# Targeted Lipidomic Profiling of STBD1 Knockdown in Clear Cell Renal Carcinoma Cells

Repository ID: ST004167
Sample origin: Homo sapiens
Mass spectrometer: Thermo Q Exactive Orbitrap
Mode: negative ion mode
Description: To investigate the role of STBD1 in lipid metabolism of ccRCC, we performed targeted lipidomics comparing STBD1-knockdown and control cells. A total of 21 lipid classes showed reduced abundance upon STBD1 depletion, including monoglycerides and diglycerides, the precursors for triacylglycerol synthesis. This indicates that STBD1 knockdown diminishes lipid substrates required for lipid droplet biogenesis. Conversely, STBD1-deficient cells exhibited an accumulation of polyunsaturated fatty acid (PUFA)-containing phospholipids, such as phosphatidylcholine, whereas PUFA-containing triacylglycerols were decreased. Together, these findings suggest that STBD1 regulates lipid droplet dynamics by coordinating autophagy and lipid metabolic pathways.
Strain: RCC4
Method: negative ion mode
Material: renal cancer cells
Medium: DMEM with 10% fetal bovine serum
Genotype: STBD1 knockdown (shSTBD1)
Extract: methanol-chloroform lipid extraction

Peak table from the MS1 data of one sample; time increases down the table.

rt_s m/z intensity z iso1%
635 988.693 7.7e4 - -
635 229.874 5.4e4 - -
635 1490.152 4.6e4 1 87
635 248.962 3.7e4 - -
635 878.510 2.6e4 - -
635 247.983 2.3e4 - -
635 1538.153 2.3e4 - -
635 327.218 2.0e4 - -
635 248.810 1.8e4 - -
637 846.562 1.8e5 1 49
637 1540.166 7.6e4 1 107
637 802.600 7.5e4 - -
637 914.548 5.2e4 - -
637 1662.186 4.0e4 1 80
637 377.273 2.8e4 - -
637 255.197 2.2e4 - -
637 1558.142 2.2e4 - -
637 253.145 2.1e4 - -
637 840.573 2.1e4 - -
637 961.552 1.8e4 - -
637 283.228 1.6e4 - -
638 849.598 1.3e5 1 51
638 1688.203 1.3e5 1 100
638 1646.232 1.1e5 1 86
638 962.566 1.1e5 1 57
638 946.586 6.9e4 1 77
638 1566.181 6.7e4 1 84
638 1514.153 6.5e4 1 123
638 1594.199 6.3e4 1 73
638 1038.578 5.8e4 - -
638 239.949 5.3e4 - -
638 923.648 5.3e4 - -
638 862.558 5.3e4 1 86
638 864.575 5.0e4 - -
638 943.627 4.8e4 - -
638 1023.535 4.7e4 - -
638 208.281 3.9e4 - -
638 1610.179 3.8e4 1 77
638 845.591 3.7e4 - -
638 248.985 3.7e4 - -
